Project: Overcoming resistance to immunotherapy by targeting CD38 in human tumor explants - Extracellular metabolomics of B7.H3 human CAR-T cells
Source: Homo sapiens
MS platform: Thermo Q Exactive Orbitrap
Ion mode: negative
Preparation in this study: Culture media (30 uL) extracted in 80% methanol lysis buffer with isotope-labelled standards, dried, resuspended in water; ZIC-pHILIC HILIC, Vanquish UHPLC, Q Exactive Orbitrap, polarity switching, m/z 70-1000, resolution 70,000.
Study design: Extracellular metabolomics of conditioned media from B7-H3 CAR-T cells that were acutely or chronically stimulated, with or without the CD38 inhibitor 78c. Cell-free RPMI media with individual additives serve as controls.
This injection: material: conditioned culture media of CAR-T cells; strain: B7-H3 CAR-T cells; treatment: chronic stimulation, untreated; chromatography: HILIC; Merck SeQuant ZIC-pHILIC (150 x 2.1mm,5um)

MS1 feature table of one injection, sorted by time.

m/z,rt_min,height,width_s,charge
198.040,4.26,3.6e5,32,-
242.012,4.28,1.1e6,16,1
257.030,4.28,7.2e5,22,-
131.071,4.28,4.5e5,29,-
297.084,4.28,3.0e5,38,-
395.968,4.30,4.6e5,24,-
75.009,4.32,2.4e6,18,-
285.025,4.32,1.3e6,16,1
389.091,4.32,1.1e6,26,1
241.035,4.32,5.3e5,18,-
395.065,4.32,3.4e5,35,-
134.061,4.33,2.8e6,15,1
141.067,4.33,1.7e6,18,-
132.056,4.33,1.3e6,6,-
95.980,4.33,1.2e6,257,-
121.052,4.33,8.2e5,6,-
301.056,4.33,3.0e5,23,-
353.049,4.35,1.6e6,5,1
103.003,4.35,1.1e6,20,-
685.203,4.35,5.1e5,26,1
184.061,4.35,4.3e5,25,-
238.035,4.35,3.7e5,25,-
188.002,4.35,3.3e5,17,-
215.056,4.35,3.3e5,32,-
111.009,4.37,2.4e6,8,1
463.118,4.37,8.5e5,33,1
474.172,4.37,5.5e5,16,1
188.986,4.37,2.8e5,14,-
171.012,4.39,4.3e5,6,-
345.065,4.39,4.1e5,11,-
458.150,4.41,4.8e5,9,-
73.029,4.43,1.2e6,5,-
298.943,4.43,5.1e5,8,-
219.106,4.45,2.6e6,40,-
240.085,4.45,4.1e5,31,-
218.563,4.45,3.5e5,13,-
137.072,4.47,2.7e6,54,-
277.017,4.47,1.2e6,9,1
329.094,4.47,9.8e5,57,-
160.061,4.47,4.3e5,33,-
177.040,4.47,3.4e5,33,-
310.120,4.47,2.9e5,37,-
288.108,4.49,2.3e6,20,-
408.105,4.49,6.7e5,17,1
296.100,4.49,6.2e5,36,-
233.093,4.49,5.1e5,60,-
263.098,4.49,3.7e5,45,-
215.067,4.49,3.4e5,24,-
455.075,4.49,3.4e5,24,-
465.181,4.49,3.3e5,24,-
351.076,4.51,3.1e5,25,-
132.056,4.53,1.7e6,5,-
121.052,4.53,1.3e6,5,-
163.062,4.53,1.0e6,5,-
232.924,4.53,9.4e5,7,-
171.067,4.53,8.7e5,5,-
118.041,4.53,8.2e5,5,-
120.056,4.53,6.9e5,6,-
154.947,4.53,6.7e5,5,-
157.052,4.53,6.3e5,5,-
159.067,4.53,6.1e5,8,-
130.041,4.53,6.0e5,7,-
435.134,4.53,5.9e5,9,-
172.061,4.53,5.5e5,55,-
725.195,4.53,5.1e5,39,1
389.058,4.53,4.9e5,55,-
198.078,4.53,4.7e5,5,-
177.078,4.53,4.3e5,7,-
173.082,4.53,3.5e5,39,-
86.025,4.53,3.5e5,30,-
218.054,4.53,3.0e5,32,-
155.082,4.55,7.6e5,10,-
188.062,4.55,5.4e5,46,-
132.012,4.55,4.1e5,24,-
543.109,4.56,1.2e6,14,1
144.103,4.56,6.7e5,20,-
230.132,4.56,5.9e5,52,-
211.024,4.56,5.7e5,14,-
236.092,4.58,1.5e6,32,-
349.077,4.58,3.2e5,29,-
239.076,4.58,2.8e5,32,-
110.975,4.60,2.0e6,6,-
197.076,4.60,6.5e5,36,-
113.048,4.60,5.4e5,13,-
143.976,4.60,5.1e5,21,-
164.058,4.60,4.6e5,16,-
219.051,4.60,3.8e5,28,-
145.014,4.62,1.0e6,22,-
157.087,4.62,5.8e5,32,-
244.054,4.62,3.1e5,25,-
309.022,4.64,5.3e5,17,-
315.035,4.64,5.2e5,25,-
151.003,4.66,8.7e5,23,-
477.051,4.66,6.4e5,22,-
443.064,4.66,5.4e5,14,-
307.135,4.66,5.3e5,54,-
146.082,4.66,3.5e5,37,-
350.036,4.66,3.1e5,26,-
110.975,4.68,2.9e6,14,-
243.051,4.68,2.5e6,24,-
115.070,4.68,1.4e6,14,-
115.003,4.68,1.3e6,26,-
85.029,4.68,1.1e6,18,-
399.023,4.68,8.9e5,15,-
210.040,4.68,8.2e5,18,-
169.014,4.68,7.0e5,26,-
391.014,4.68,5.3e5,24,-
112.056,4.68,3.4e5,8,-
155.002,4.68,2.9e5,22,-
509.078,4.70,1.4e6,21,-
227.019,4.70,1.1e6,23,-
99.009,4.70,6.5e5,25,-
269.030,4.70,5.3e5,25,-
225.040,4.70,4.0e5,30,-
628.183,4.72,4.1e5,20,-
240.051,4.72,3.3e5,25,-
641.155,4.74,7.6e5,26,-
132.057,4.74,7.4e5,5,-
463.085,4.76,7.2e5,20,-
499.138,4.76,5.4e5,15,-
165.040,4.76,5.3e5,22,-
510.081,4.76,3.0e5,22,-
307.127,4.77,1.2e6,56,-
323.107,4.77,8.1e5,33,-
258.075,4.77,5.5e5,21,-
162.056,4.77,4.3e5,65,-
80.012,4.77,4.1e5,241,-
183.006,4.77,3.6e5,15,-
76.970,4.79,1.7e6,197,-
164.063,4.79,1.6e6,14,-
307.093,4.79,1.5e6,52,-
117.019,4.79,1.2e6,32,-
221.030,4.79,1.0e6,32,-
244.099,4.79,4.1e5,17,-
615.233,4.79,3.3e5,25,-
221.066,4.81,1.4e6,32,1
570.213,4.81,1.0e6,16,1
189.004,4.81,9.5e5,36,-
541.112,4.81,7.0e5,18,-
337.068,4.81,6.1e5,28,-
169.098,4.81,4.7e5,218,-
103.999,4.81,3.8e5,49,-
158.061,4.81,3.5e5,65,-
479.069,4.81,3.5e5,16,-
71.019,4.81,2.9e5,24,-
164.066,4.83,1.3e6,10,-
117.055,4.83,9.2e5,34,-
166.075,4.83,8.4e5,16,-
244.084,4.83,5.2e5,34,-
208.061,4.83,4.9e5,33,-
174.056,4.83,3.4e5,26,-
281.098,4.83,3.1e5,10,-
220.107,4.83,2.8e5,39,-
164.079,4.85,1.8e6,16,-
164.061,4.85,8.1e5,8,-
573.139,4.85,7.8e5,18,1
546.154,4.85,7.1e5,15,-
156.075,4.85,6.8e5,14,-
254.078,4.85,6.5e5,31,-
164.083,4.85,4.8e5,14,-
312.094,4.85,4.1e5,29,-
312.108,4.85,4.0e5,11,-
241.083,4.85,3.4e5,32,-
271.046,4.85,3.2e5,34,-
164.015,4.85,2.8e5,17,-
144.066,4.87,3.3e6,42,1
408.141,4.87,1.0e6,13,1
322.077,4.87,7.2e5,42,-
279.038,4.87,5.3e5,14,-
306.058,4.87,4.2e5,13,-
409.128,4.87,3.8e5,14,-
465.099,4.87,3.5e5,11,-
204.064,4.89,1.1e6,15,-
228.051,4.89,7.8e5,39,-
217.035,4.89,6.5e5,36,-
659.222,4.89,4.1e5,16,-
153.030,4.89,4.1e5,30,-
196.052,4.89,4.0e5,18,-
78.137,4.89,2.9e5,17,-
595.171,4.91,2.7e6,14,1
393.112,4.91,2.5e6,25,1
454.066,4.91,1.7e6,18,-
171.030,4.91,8.8e5,31,-
125.024,4.91,8.7e5,31,-
265.044,4.91,8.0e5,15,-
190.087,4.91,7.8e5,26,-
434.087,4.91,6.8e5,18,-
150.056,4.91,5.2e5,33,-
195.049,4.91,4.8e5,28,-
258.007,4.91,4.8e5,21,-
266.118,4.91,4.6e5,21,-
161.009,4.91,3.6e5,25,-
76.779,4.91,3.5e5,53,-
323.139,4.91,3.3e5,22,-
518.126,4.93,1.9e6,21,1
173.095,4.93,1.6e6,17,-
542.127,4.93,1.3e6,22,1
265.074,4.93,1.0e6,24,-
478.066,4.93,1.0e6,22,-
165.069,4.93,9.7e5,14,-
202.072,4.93,8.4e5,36,-
172.098,4.93,4.8e5,16,-
253.075,4.93,4.8e5,25,-
153.019,4.93,4.5e5,23,-
192.013,4.93,4.2e5,30,-
353.097,4.93,4.2e5,21,-
170.996,4.93,4.1e5,24,-
173.045,4.95,2.0e6,26,-
258.061,4.95,1.8e6,32,1
168.013,4.95,1.0e6,31,-
410.087,4.95,7.7e5,16,-
273.072,4.95,5.7e5,26,-
141.019,4.95,5.5e5,31,-
107.036,4.97,3.0e6,7,-
132.056,4.97,2.0e6,5,-
192.048,4.97,1.8e6,20,-
353.049,4.97,1.6e6,6,-
121.052,4.97,1.5e6,5,-
145.052,4.97,1.4e6,6,-
148.051,4.97,1.2e6,5,-
333.091,4.97,1.2e6,7,-
171.067,4.97,1.1e6,5,-
131.036,4.97,9.6e5,5,-
122.036,4.97,9.1e5,5,-
118.041,4.97,8.2e5,6,-
159.067,4.97,7.9e5,5,-
175.062,4.97,7.4e5,6,-
157.052,4.97,7.3e5,6,-
136.051,4.97,7.2e5,5,-
192.066,4.97,6.3e5,21,-
147.067,4.97,5.7e5,6,-
120.056,4.97,5.7e5,10,-
200.093,4.97,5.5e5,6,-
162.067,4.97,5.4e5,5,-
133.051,4.97,4.9e5,11,-
82.041,4.97,3.6e5,7,-
187.062,4.97,3.3e5,13,-
190.072,4.97,3.3e5,16,-
105.046,4.97,3.3e5,6,-
144.030,4.99,6.4e5,70,-
745.224,4.99,4.2e5,20,-
124.051,4.99,3.3e5,10,-
245.077,5.00,2.1e6,17,1
167.021,5.00,9.6e5,30,-
135.045,5.00,3.2e5,28,-
182.054,5.02,5.1e5,28,-
231.044,5.02,4.0e5,41,-
173.009,5.04,8.6e5,25,-
317.051,5.04,4.3e5,32,-
88.040,5.06,4.4e5,61,-
435.063,5.06,3.9e5,10,-
277.056,5.06,3.0e5,33,-
112.040,5.08,2.1e6,37,-
188.986,5.08,1.1e6,20,-
185.093,5.08,7.0e5,14,-
197.009,5.08,6.0e5,25,-
241.035,5.08,4.6e5,39,-
172.958,5.10,2.2e6,15,-
232.924,5.10,1.0e6,11,-
130.051,5.10,9.7e5,40,-
644.250,5.10,8.4e5,29,1
169.062,5.10,8.3e5,40,-
154.947,5.10,6.8e5,11,-
288.951,5.10,5.4e5,6,-
317.068,5.10,4.1e5,15,-
305.096,5.10,3.6e5,10,-
160.051,5.16,3.6e5,11,-
210.078,5.16,3.1e5,9,-
123.020,5.16,2.8e5,17,-
106.041,5.18,2.9e6,9,-
132.056,5.18,2.6e6,5,-
135.056,5.18,2.0e6,6,-
333.091,5.18,1.8e6,6,-
293.143,5.18,1.7e6,39,-
145.052,5.18,1.6e6,6,-
121.052,5.18,1.6e6,5,-
163.062,5.18,1.2e6,5,-
171.067,5.18,1.1e6,8,-
131.036,5.18,1.1e6,5,-
148.051,5.18,1.0e6,5,-
182.046,5.18,8.5e5,24,-
136.051,5.18,8.3e5,7,-
175.062,5.18,8.1e5,9,-
122.036,5.18,7.8e5,5,-
133.052,5.18,7.4e5,7,-
458.150,5.18,7.2e5,9,-
157.052,5.18,6.8e5,6,-
150.067,5.18,6.6e5,8,-
289.102,5.18,6.4e5,6,-
134.036,5.18,6.3e5,7,-
159.067,5.18,6.3e5,10,-
189.078,5.18,6.2e5,6,-
435.134,5.18,5.5e5,9,-
198.078,5.18,5.0e5,9,-
162.067,5.18,4.9e5,7,-
120.056,5.18,4.7e5,9,-
229.098,5.18,4.6e5,6,-
187.007,5.18,4.4e5,8,-
186.078,5.18,4.4e5,11,-
177.078,5.18,3.6e5,9,-
135.066,5.18,3.6e5,15,-
201.040,5.18,3.4e5,73,-
146.072,5.18,3.3e5,20,-
187.062,5.18,3.2e5,7,-
100.040,5.20,1.4e6,21,-
175.047,5.20,8.8e5,10,2
82.954,5.20,4.2e5,18,-
232.119,5.20,4.1e5,34,-
214.108,5.20,3.9e5,36,-
226.083,5.20,3.5e5,21,-
185.056,5.20,3.5e5,40,-
152.006,5.20,2.9e5,15,-
72.993,5.23,1.4e6,15,-
224.090,5.23,9.1e5,29,-
133.996,5.23,7.8e5,14,-
165.019,5.23,4.3e5,24,-
136.028,5.23,4.2e5,17,-
74.025,5.23,4.0e5,41,-
197.005,5.23,2.8e5,17,-
157.013,5.25,2.7e6,16,-
195.013,5.25,7.8e5,21,-
367.081,5.25,6.2e5,10,-
391.081,5.25,5.9e5,10,-
203.111,5.25,4.3e5,42,-
190.077,5.27,1.8e6,14,-
353.049,5.27,8.9e5,6,-
392.173,5.27,3.3e5,21,-
172.987,5.27,3.2e5,11,-
404.100,5.27,3.2e5,11,-
135.971,5.27,3.0e5,49,-
189.021,5.27,2.8e5,15,-
91.044,5.29,1.4e6,8,-
552.164,5.29,1.0e6,11,1
91.049,5.29,6.0e5,13,-
209.083,5.29,3.7e5,11,-
225.051,5.31,6.0e5,8,-
294.145,5.31,2.9e5,40,-
413.083,5.33,2.4e6,44,-
293.051,5.35,8.6e5,16,-
160.061,5.35,6.6e5,39,-
263.052,5.35,5.1e5,11,-
371.062,5.35,3.6e5,11,-
197.056,5.35,3.4e5,65,-
129.019,5.37,3.3e6,8,-
196.028,5.37,7.6e5,38,-
140.035,5.37,4.6e5,91,-
161.045,5.37,4.3e5,29,-
152.035,5.37,3.8e5,22,-
288.107,5.37,3.6e5,14,-
289.056,5.37,2.9e5,38,-
237.124,5.39,2.2e6,103,1
110.024,5.39,1.5e6,52,-
142.051,5.39,1.5e6,49,-
75.009,5.39,7.9e5,22,-
448.163,5.39,6.7e5,13,-
123.902,5.39,4.9e5,63,-
296.100,5.39,4.3e5,23,-
236.105,5.39,4.0e5,8,-
356.079,5.39,3.9e5,8,-
337.073,5.39,3.1e5,8,-
285.025,5.39,2.8e5,24,-
353.049,5.41,1.8e6,5,-
333.091,5.41,1.5e6,14,-
131.036,5.41,7.0e5,17,-
247.062,5.41,5.6e5,11,-
150.023,5.41,4.7e5,25,-
385.106,5.41,4.5e5,10,-
215.082,5.41,4.0e5,22,-
244.119,5.41,3.8e5,44,-
122.036,5.41,3.7e5,8,-
332.079,5.41,3.0e5,13,-
229.083,5.43,2.7e6,33,1
257.030,5.43,1.0e6,33,-
188.056,5.43,8.1e5,49,-
390.157,5.43,7.5e5,19,-
130.075,5.43,6.8e5,18,-
156.103,5.43,6.4e5,46,-
130.069,5.43,6.0e5,13,-
218.067,5.43,4.6e5,67,-
347.042,5.43,3.9e5,10,-
207.077,5.43,3.9e5,17,-
238.083,5.43,3.6e5,18,-
130.072,5.43,3.1e5,24,-
475.089,5.43,2.9e5,8,-
130.124,5.43,2.9e5,5,-
302.056,5.44,2.6e6,10,-
302.068,5.44,1.6e6,13,1
278.124,5.44,1.4e6,11,-
130.095,5.44,1.4e6,14,-
185.093,5.44,9.6e5,14,-
183.006,5.44,8.8e5,13,-
85.029,5.44,6.0e5,11,-
256.093,5.44,5.0e5,10,-
149.994,5.44,3.7e5,57,-
236.033,5.44,3.2e5,14,-
269.030,5.44,3.1e5,23,-
185.003,5.44,2.9e5,8,-
130.080,5.46,2.3e6,15,-
216.087,5.46,1.6e6,49,-
111.008,5.46,9.3e5,17,-
